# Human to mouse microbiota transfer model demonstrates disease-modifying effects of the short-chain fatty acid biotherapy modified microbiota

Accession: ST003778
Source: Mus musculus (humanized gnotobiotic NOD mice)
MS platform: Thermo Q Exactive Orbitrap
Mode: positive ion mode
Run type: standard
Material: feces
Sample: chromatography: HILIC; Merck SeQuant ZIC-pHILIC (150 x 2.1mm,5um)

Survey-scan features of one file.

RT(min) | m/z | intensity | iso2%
0.28 | 103.0867 | 2.9e5 | -
0.48 | 103.0866 | 1.4e5 | -
0.49 | 140.0821 | 7.1e5 | -
0.49 | 122.0715 | 5.9e5 | -
0.49 | 112.0870 | 5.1e5 | -
0.49 | 137.0823 | 5.0e5 | -
0.49 | 110.0714 | 3.7e5 | -
0.49 | 124.0871 | 3.5e5 | -
0.49 | 154.0978 | 3.4e5 | -
0.49 | 151.0975 | 3.2e5 | -
0.49 | 136.0872 | 3.1e5 | -
0.49 | 125.0711 | 2.8e5 | -
0.49 | 156.0771 | 2.8e5 | -
0.49 | 138.0665 | 2.7e5 | -
0.49 | 125.0823 | 2.5e5 | -
0.49 | 126.0663 | 2.5e5 | -
0.49 | 166.0975 | 2.2e5 | -
0.49 | 117.0660 | 2.1e5 | -
0.49 | 167.0932 | 2.1e5 | -
0.49 | 128.0821 | 2.1e5 | -
0.49 | 209.1031 | 1.6e5 | -
0.49 | 168.1134 | 1.6e5 | -
0.49 | 195.0884 | 1.5e5 | -
0.49 | 138.1029 | 1.4e5 | -
0.49 | 141.0660 | 1.3e5 | -
0.49 | 115.0867 | 1.2e5 | -
0.49 | 142.0978 | 1.1e5 | -
0.49 | 131.0817 | 1.1e5 | -
0.49 | 139.0868 | 9.6e4 | -
0.49 | 168.0678 | 9.6e4 | -
0.53 | 340.2941 | 1.1e5 | -
0.61 | 340.3288 | 1.2e5 | -
0.69 | 145.9857 | 1.1e5 | -
0.70 | 100.1123 | 1.1e5 | -
0.77 | 103.0867 | 1.7e5 | -
0.80 | 234.1856 | 1.2e5 | -
0.98 | 103.0867 | 3.0e5 | -
1.18 | 85.0761 | 1.3e5 | -
1.19 | 103.0867 | 3.3e5 | -
1.19 | 119.0817 | 2.6e5 | -
1.19 | 128.0821 | 1.6e5 | -
1.19 | 340.3156 | 9.8e4 | -
1.23 | 110.0714 | 1.1e5 | -
1.32 | 100.1123 | 1.0e5 | -
1.36 | 103.0867 | 2.1e5 | -
1.49 | 103.0867 | 2.9e5 | -
1.50 | 340.2941 | 1.1e5 | -
1.68 | 103.0867 | 3.1e5 | -
1.81 | 88.0758 | 2.6e5 | -
1.91 | 103.0867 | 2.5e5 | -
1.93 | 340.3396 | 1.2e5 | -
2.02 | 103.0867 | 4.1e5 | -
2.06 | 340.1801 | 9.2e4 | -
2.07 | 340.1911 | 1.4e5 | -
2.07 | 340.2941 | 1.3e5 | -
2.09 | 340.3157 | 9.3e4 | -
2.10 | 340.2038 | 1.1e5 | -
2.10 | 340.3283 | 1.1e5 | -
2.12 | 101.0711 | 8.9e5 | -
2.12 | 140.0821 | 6.5e5 | -
2.12 | 112.0871 | 6.4e5 | -
2.12 | 113.0711 | 3.8e5 | -
2.12 | 110.0714 | 3.7e5 | -
2.12 | 117.0661 | 3.5e5 | -
2.12 | 137.0824 | 2.9e5 | -
2.12 | 156.0771 | 2.9e5 | -
2.12 | 128.0821 | 2.6e5 | -
2.12 | 154.0978 | 2.6e5 | -
2.12 | 114.0664 | 2.5e5 | -
2.12 | 97.0762 | 2.5e5 | -
2.12 | 138.0665 | 2.5e5 | -
2.12 | 122.0715 | 2.4e5 | -
2.12 | 124.0872 | 2.4e5 | -
2.12 | 136.0873 | 2.4e5 | -
2.12 | 126.0664 | 2.4e5 | -
2.12 | 125.0711 | 2.2e5 | -
2.12 | 152.0822 | 2.2e5 | -
2.12 | 165.0774 | 2.1e5 | -
2.12 | 131.0817 | 1.9e5 | -
2.12 | 99.0554 | 1.7e5 | -
2.12 | 115.0868 | 1.6e5 | -
2.12 | 100.0394 | 1.6e5 | -
2.12 | 166.0977 | 1.6e5 | -
2.12 | 95.0604 | 1.4e5 | -
2.12 | 149.0823 | 1.4e5 | -
2.12 | 129.0660 | 1.4e5 | -
2.12 | 143.0817 | 1.3e5 | -
2.12 | 195.0882 | 1.3e5 | -
2.12 | 142.0978 | 1.3e5 | -
2.12 | 209.1032 | 1.3e5 | -
2.12 | 125.0824 | 1.3e5 | -
2.12 | 163.0980 | 1.3e5 | -
2.12 | 168.1135 | 1.2e5 | -
2.12 | 176.0929 | 1.0e5 | -
2.12 | 164.0932 | 1.0e5 | -
2.12 | 132.0771 | 9.8e4 | -
2.30 | 122.0717 | 2.7e5 | -
2.30 | 136.0872 | 1.8e5 | -
2.30 | 123.0668 | 1.5e5 | -
2.30 | 149.0824 | 1.3e5 | -
2.33 | 103.0867 | 2.4e5 | -
2.35 | 340.1924 | 9.9e4 | -
2.48 | 150.1128 | 6.6e5 | -
2.62 | 128.0821 | 1.5e5 | -
2.67 | 103.0867 | 4.4e5 | -
2.67 | 110.0714 | 1.5e5 | -
2.79 | 103.0867 | 3.6e5 | -
2.80 | 340.1928 | 1.2e5 | -
2.90 | 340.2942 | 1.2e5 | -
2.92 | 340.3161 | 1.1e5 | -
2.97 | 142.1171 | 1.1e5 | -
3.00 | 88.0758 | 2.3e5 | -
3.11 | 778.2311 | 1.4e5 | -
3.11 | 925.2698 | 9.3e4 | -
3.13 | 718.5203 | 9.1e4 | -
3.14 | 628.1955 | 3.4e5 | -
3.14 | 850.2512 | 1.6e5 | 76
3.14 | 926.2694 | 1.1e5 | -
3.16 | 702.2134 | 2.6e5 | 63
3.18 | 776.2327 | 2.3e5 | -
3.18 | 612.1826 | 1.3e5 | -
3.18 | 924.2702 | 1.2e5 | -
3.19 | 629.1953 | 2.2e5 | -
3.19 | 630.1942 | 2.2e5 | -
3.19 | 479.1785 | 9.3e4 | -
3.21 | 420.3184 | 5.6e5 | -
3.21 | 610.1850 | 2.8e5 | -
3.21 | 611.1859 | 2.0e5 | -
3.21 | 557.1758 | 2.0e5 | -
3.21 | 458.3999 | 1.5e5 | -
3.22 | 387.1328 | 7.1e5 | -
3.22 | 663.4558 | 2.0e5 | -
3.24 | 483.1569 | 3.7e5 | -
3.24 | 478.1795 | 1.8e5 | -
3.24 | 444.4050 | 9.9e4 | -
3.25 | 447.3473 | 8.1e5 | -
3.25 | 140.0821 | 5.4e5 | -
3.25 | 447.1224 | 5.3e5 | -
3.25 | 441.2991 | 2.1e5 | -
3.25 | 356.0710 | 2.0e5 | -
3.25 | 110.0714 | 1.9e5 | -
3.25 | 478.3679 | 1.7e5 | -
3.25 | 100.1123 | 1.2e5 | -
3.25 | 425.3640 | 1.2e5 | -
3.25 | 533.2802 | 1.2e5 | -
3.25 | 421.3232 | 1.2e5 | -
3.25 | 188.0927 | 9.7e4 | -
3.25 | 516.4262 | 9.4e4 | -
3.27 | 433.3318 | 4.0e5 | -
3.27 | 369.1223 | 4.0e5 | -
3.27 | 250.0866 | 3.9e5 | -
3.27 | 388.1335 | 2.6e5 | -
3.27 | 413.2670 | 1.8e5 | -
3.27 | 448.1202 | 1.7e5 | -
3.27 | 494.1733 | 1.4e5 | -
3.27 | 506.1546 | 1.3e5 | -
3.27 | 186.1241 | 1.1e5 | -
3.27 | 463.3785 | 9.9e4 | -
3.28 | 482.1567 | 9.1e5 | -
3.28 | 429.0896 | 3.2e5 | -
3.28 | 357.2151 | 2.1e5 | -
3.28 | 460.2947 | 2.0e5 | -
3.28 | 504.3214 | 1.8e5 | -
3.28 | 313.1139 | 1.6e5 | -
3.28 | 416.2679 | 1.5e5 | -
3.28 | 461.1523 | 1.3e5 | -
3.28 | 547.5209 | 1.1e5 | -
3.28 | 818.3585 | 1.1e5 | -
3.28 | 357.3361 | 1.0e5 | -
3.30 | 546.4011 | 3.4e5 | -
3.30 | 386.3270 | 2.3e5 | -
3.30 | 315.2896 | 2.0e5 | -
3.30 | 365.3781 | 1.6e5 | -
3.30 | 117.0660 | 1.0e5 | -
3.32 | 350.3437 | 8.7e5 | -
3.32 | 371.3160 | 3.9e5 | -
3.32 | 484.2548 | 2.8e5 | -
3.32 | 209.1781 | 2.3e5 | -
3.32 | 128.1072 | 1.5e5 | -
3.32 | 357.0682 | 1.4e5 | -
3.32 | 484.1541 | 1.1e5 | -
3.33 | 408.1362 | 9.0e5 | -
3.33 | 380.2421 | 5.5e5 | -
3.33 | 429.3735 | 3.4e5 | -
3.33 | 590.4275 | 3.1e5 | -
3.33 | 337.3476 | 2.5e5 | -
3.33 | 323.3312 | 2.4e5 | -
3.33 | 232.0760 | 1.8e5 | -
3.33 | 678.4787 | 1.7e5 | -
3.33 | 256.1656 | 1.5e5 | -
3.33 | 267.3047 | 1.1e5 | -
3.33 | 548.3459 | 1.1e5 | -
3.33 | 220.1783 | 9.5e4 | -
3.35 | 281.0504 | 7.6e5 | -
3.35 | 526.3233 | 5.6e5 | -
3.35 | 409.3118 | 2.0e5 | -
3.36 | 675.6763 | 7.0e5 | -
3.36 | 312.3267 | 3.5e5 | -
3.36 | 364.3211 | 2.8e5 | -
3.36 | 351.3455 | 2.1e5 | -
